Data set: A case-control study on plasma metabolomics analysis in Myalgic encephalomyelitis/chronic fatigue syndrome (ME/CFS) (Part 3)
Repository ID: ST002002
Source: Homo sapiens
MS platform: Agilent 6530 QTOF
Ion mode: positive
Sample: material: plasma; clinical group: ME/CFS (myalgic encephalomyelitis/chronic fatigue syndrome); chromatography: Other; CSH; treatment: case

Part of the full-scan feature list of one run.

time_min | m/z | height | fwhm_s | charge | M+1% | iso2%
6.15 | 762.603 | 4.1e4 | 7 | 1 | 50 | -
6.18 | 568.565 | 1.9e4 | 6 | 1 | 42 | -
6.19 | 811.668 | 2.5e5 | 7 | 1 | 54 | 16
6.19 | 833.650 | 1.3e4 | 6 | 1 | 50 | 20
6.20 | 785.652 | 1.7e5 | 8 | 1 | 56 | 16
6.21 | 788.616 | 4.0e5 | 7 | 1 | 53 | 16
6.21 | 810.601 | 1.4e4 | 7 | - | - | -
6.21 | 846.668 | 1.2e4 | 5 | 1 | 65 | -
6.24 | 684.203 | 1.3e4 | 4 | 1 | 61 | 42
6.28 | 814.633 | 3.4e4 | 7 | 1 | 51 | -
6.30 | 798.637 | 1.3e4 | 7 | 1 | 56 | -
6.32 | 720.553 | 9.7e4 | 6 | 1 | 48 | 12
6.32 | 742.536 | 1.1e4 | 6 | 1 | 54 | -
6.34 | 550.627 | 8.1e4 | 6 | 1 | 44 | 10
6.36 | 694.632 | 1.9e4 | 6 | 1 | 51 | -
6.36 | 680.615 | 1.5e4 | 6 | 1 | 38 | 18
6.39 | 610.540 | 3.3e4 | 6 | 1 | 47 | -
6.39 | 680.619 | 1.2e4 | 6 | - | - | -
6.44 | 641.509 | 1.3e4 | 5 | - | - | -
6.45 | 636.556 | 6.9e4 | 5 | 1 | 44 | 13
6.45 | 773.652 | 4.9e4 | 7 | 1 | 48 | 14
6.45 | 663.564 | 1.6e4 | 5 | 1 | 49 | 18
6.46 | 720.649 | 2.8e4 | 6 | 1 | 49 | 14
6.46 | 706.633 | 2.1e4 | 5 | 1 | 47 | 17
6.46 | 122.059 | 1.2e4 | 20 | - | - | -
6.46 | 641.512 | 1.2e4 | 6 | - | - | -
6.46 | 187.060 | 1.0e4 | 204 | - | - | -
6.56 | 799.667 | 5.0e4 | 8 | 1 | 53 | 16
6.57 | 652.669 | 2.0e4 | 6 | 1 | 46 | 15
6.57 | 666.682 | 1.2e4 | 5 | 1 | 33 | -
6.57 | 565.565 | 1.2e4 | 6 | 1 | 42 | -
6.58 | 696.648 | 1.0e4 | 7 | 1 | 49 | 18
6.64 | 301.141 | 1.3e4 | 125 | - | - | -
6.67 | 824.651 | 1.1e4 | 8 | - | - | -
6.73 | 876.682 | 1.4e4 | 6 | 1 | 84 | -
6.75 | 813.683 | 3.4e5 | 7 | 1 | 53 | 16
6.75 | 835.665 | 1.7e4 | 7 | 1 | 51 | 17
6.78 | 787.668 | 2.6e5 | 7 | 1 | 53 | 15
6.78 | 548.502 | 1.0e5 | 6 | 1 | 43 | 10
6.78 | 618.581 | 2.7e4 | 6 | 1 | 46 | 12
6.78 | 575.513 | 2.6e4 | 6 | 1 | 53 | 14
6.78 | 590.548 | 1.1e4 | 5 | - | - | -
6.79 | 632.596 | 3.7e4 | 6 | 1 | 48 | 13
6.79 | 809.650 | 1.2e4 | 7 | 1 | 56 | 24
6.79 | 604.565 | 1.1e4 | 6 | - | - | -
6.86 | 122.056 | 1.4e4 | 13 | - | - | -
6.88 | 670.633 | 1.2e4 | 4 | 1 | 39 | -
6.92 | 682.633 | 1.5e4 | 6 | 1 | 48 | 18
6.93 | 612.555 | 3.0e4 | 5 | 1 | 46 | 15
6.93 | 696.649 | 2.2e4 | 5 | 1 | 53 | 14
6.97 | 639.573 | 2.1e4 | 7 | 1 | 30 | -
6.98 | 827.698 | 1.3e4 | 8 | 1 | 62 | 25
6.98 | 665.583 | 9.9e3 | 6 | 1 | 49 | 20
7.00 | 638.572 | 4.3e4 | 6 | - | - | -
7.00 | 722.664 | 1.9e4 | 6 | 1 | 61 | 17
7.00 | 122.059 | 1.4e4 | 26 | - | - | -
7.00 | 708.649 | 1.4e4 | 6 | 1 | 52 | 18
7.01 | 810.681 | 1.3e4 | 5 | 1 | 55 | 26
7.03 | 784.665 | 1.6e4 | 6 | 1 | 51 | 26
7.12 | 801.683 | 9.8e4 | 6 | 1 | 53 | 17
7.29 | 878.699 | 1.2e4 | 7 | 1 | 65 | 23
7.29 | 122.063 | 1.1e4 | 9 | - | - | -
7.36 | 798.681 | 9.8e3 | 6 | 1 | 63 | 22
7.45 | 815.699 | 1.3e5 | 7 | 1 | 53 | 17
7.48 | 537.440 | 2.2e4 | 7 | 1 | 21 | -
7.50 | 536.436 | 4.3e4 | 7 | - | - | -
7.58 | 647.457 | 1.1e5 | 6 | 1 | 49 | 13
7.58 | 122.059 | 1.2e4 | 3 | - | - | -
7.65 | 648.627 | 2.1e4 | 5 | 1 | 53 | 16
7.65 | 228.208 | 1.4e4 | 198 | - | - | -
7.68 | 812.697 | 1.8e4 | 6 | 1 | 56 | 21
7.69 | 622.612 | 2.0e4 | 6 | 1 | 46 | 24
7.71 | 122.059 | 1.3e4 | 12 | - | - | -
7.94 | 425.196 | 3.9e4 | 172 | - | - | -
8.02 | 636.627 | 2.2e4 | 6 | 1 | 49 | 13
8.03 | 122.060 | 1.3e4 | 30 | - | - | -
8.10 | 453.228 | 1.1e4 | 133 | - | - | -
8.14 | 540.468 | 1.4e4 | 6 | 1 | 36 | -
8.33 | 650.643 | 5.5e4 | 6 | 1 | 48 | 13
8.34 | 632.633 | 1.7e4 | 6 | - | - | -
8.39 | 536.436 | 2.9e4 | 7 | 1 | 47 | -
8.41 | 214.193 | 1.2e4 | 156 | - | - | -
8.60 | 212.196 | 3.1e4 | 248 | - | - | -
8.87 | 241.221 | 3.0e4 | 198 | 1 | 20 | -
8.87 | 144.174 | 1.0e4 | 272 | - | - | -
8.92 | 226.211 | 3.4e4 | 247 | - | - | -
8.92 | 439.212 | 3.2e4 | 173 | - | - | -
9.01 | 239.224 | 8.4e4 | 235 | - | - | -
9.12 | 122.059 | 1.5e4 | 45 | - | - | -
9.17 | 816.706 | 2.1e4 | 7 | 1 | 60 | 22
9.17 | 714.602 | 1.3e4 | 10 | - | - | -
9.23 | 211.193 | 2.4e5 | 263 | - | - | -
9.23 | 225.208 | 2.3e5 | 248 | - | - | -
9.23 | 227.205 | 8.0e4 | 248 | - | - | -
9.24 | 122.060 | 1.2e4 | 38 | - | - | -
9.29 | 842.722 | 2.5e4 | 7 | 1 | 69 | 23
9.33 | 868.737 | 3.4e4 | 16 | 1 | 68 | -
9.35 | 122.058 | 1.1e4 | 4 | - | - | -
9.40 | 894.753 | 5.7e4 | 7 | 1 | 69 | 24
9.41 | 964.826 | 1.5e4 | 6 | 1 | 67 | -
